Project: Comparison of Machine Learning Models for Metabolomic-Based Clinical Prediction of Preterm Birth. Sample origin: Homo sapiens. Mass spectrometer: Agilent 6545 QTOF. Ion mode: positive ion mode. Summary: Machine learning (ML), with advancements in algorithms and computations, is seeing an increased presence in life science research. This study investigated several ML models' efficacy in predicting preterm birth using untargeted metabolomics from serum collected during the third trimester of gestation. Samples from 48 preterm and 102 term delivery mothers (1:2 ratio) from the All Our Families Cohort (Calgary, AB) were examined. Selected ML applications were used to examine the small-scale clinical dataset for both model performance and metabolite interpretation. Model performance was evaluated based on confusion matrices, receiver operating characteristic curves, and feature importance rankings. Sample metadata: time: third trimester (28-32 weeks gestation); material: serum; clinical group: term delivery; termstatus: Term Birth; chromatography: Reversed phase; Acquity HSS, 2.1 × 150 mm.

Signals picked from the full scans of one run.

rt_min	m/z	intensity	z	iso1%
2.43	114.966	2.6e2	-	-
2.43	152.068	3.8e2	-	-
2.44	163.034	6.5e2	-	-
2.44	201.073	5.5e2	-	-
2.45	168.064	4.0e2	-	-
2.46	169.047	6.4e2	-	-
2.46	88.952	4.0e2	-	-
2.48	323.157	4.0e2	-	-
2.48	122.089	2.4e2	-	-
2.48	149.059	1.2e3	-	-
2.48	175.107	4.1e2	-	-
2.49	188.069	5.6e2	-	-
2.49	95.049	4.7e2	-	-
2.49	105.069	3.2e2	-	-
2.49	102.046	2.6e2	-	-
2.50	131.049	1.1e3	-	-
2.50	91.054	5.7e2	-	-
2.50	107.049	1.1e3	-	-
2.50	210.050	8.4e2	-	-
2.50	93.070	4.1e2	-	-
2.50	114.966	2.8e2	-	-
2.51	328.138	6.8e2	-	-
2.51	77.039	5.0e2	-	-
2.51	250.038	3.9e2	-	-
2.53	88.932	2.9e2	-	-
2.54	164.920	4.2e2	-	-
2.55	161.018	4.8e2	-	-
2.55	142.939	3.1e2	-	-
2.56	142.961	2.8e2	-	-
2.56	88.952	2.6e2	-	-
2.56	261.059	5.3e2	-	-
2.57	92.536	1.1e3	-	-
2.57	227.089	9.7e2	-	-
2.58	189.043	1.2e3	-	-
2.58	229.068	4.4e2	-	-
2.58	239.077	3.8e2	-	-
2.58	91.007	2.8e2	-	-
2.58	185.079	5.4e2	-	-
2.58	87.081	3.5e2	-	-
2.59	118.047	3.2e2	-	-
2.60	199.058	1.0e3	-	-
2.60	98.984	4.0e2	-	-
2.61	90.028	4.5e2	-	-
2.61	88.932	2.3e2	-	-
2.62	203.053	8.0e2	-	-
2.62	173.080	3.8e2	-	-
2.63	240.101	3.3e2	-	-
2.64	169.047	4.2e2	-	-
2.64	133.105	3.4e2	-	-
2.64	214.077	7.3e2	-	-
2.64	114.092	4.8e2	-	-
2.64	88.952	3.8e2	-	-
2.65	90.091	7.6e2	-	-
2.65	158.118	3.7e2	-	-
2.65	177.949	2.5e2	-	-
2.65	156.966	3.0e2	-	-
2.66	91.006	3.8e2	-	-
2.66	107.966	3.5e2	-	-
2.67	204.123	4.6e2	-	-
2.67	125.071	4.3e2	-	-
2.68	142.938	2.6e2	-	-
2.69	212.034	2.6e2	-	-
2.70	191.972	2.9e2	-	-
2.71	100.113	3.1e2	-	-
2.72	186.074	3.7e2	-	-
2.72	181.084	3.2e2	-	-
2.73	94.504	4.0e2	-	-
2.73	187.094	3.6e2	-	-
2.73	156.966	3.0e2	-	-
2.75	334.173	4.2e2	-	-
2.75	134.118	3.9e2	-	-
2.76	205.044	8.2e2	-	-
2.76	261.121	4.1e2	-	-
2.76	120.531	5.6e2	-	-
2.76	240.122	4.4e2	-	-
2.76	111.968	3.6e2	-	-
2.77	125.060	3.8e2	-	-
2.78	321.141	7.4e2	-	-
2.79	299.159	3.3e2	-	-
2.79	176.070	3.9e2	-	-
2.79	164.068	3.8e2	-	-
2.79	307.161	2.9e2	-	-
2.80	75.010	3.9e2	-	-
2.80	137.019	2.5e2	-	-
2.81	184.040	3.4e2	-	-
2.81	216.123	3.0e2	-	-
2.82	185.078	6.4e2	-	-
2.83	88.952	2.8e2	-	-
2.84	207.088	9.5e2	-	-
2.85	156.966	2.7e2	-	-
2.85	147.052	6.3e2	-	-
2.85	197.079	3.5e2	-	-
2.86	215.089	2.7e2	-	-
2.87	171.063	8.9e2	-	-
2.87	212.128	3.1e2	-	-
2.87	211.094	3.4e2	-	-
2.87	244.154	3.3e2	-	-
2.87	257.099	3.2e2	-	-
2.87	88.952	3.1e2	-	-
2.88	167.068	9.1e2	-	-
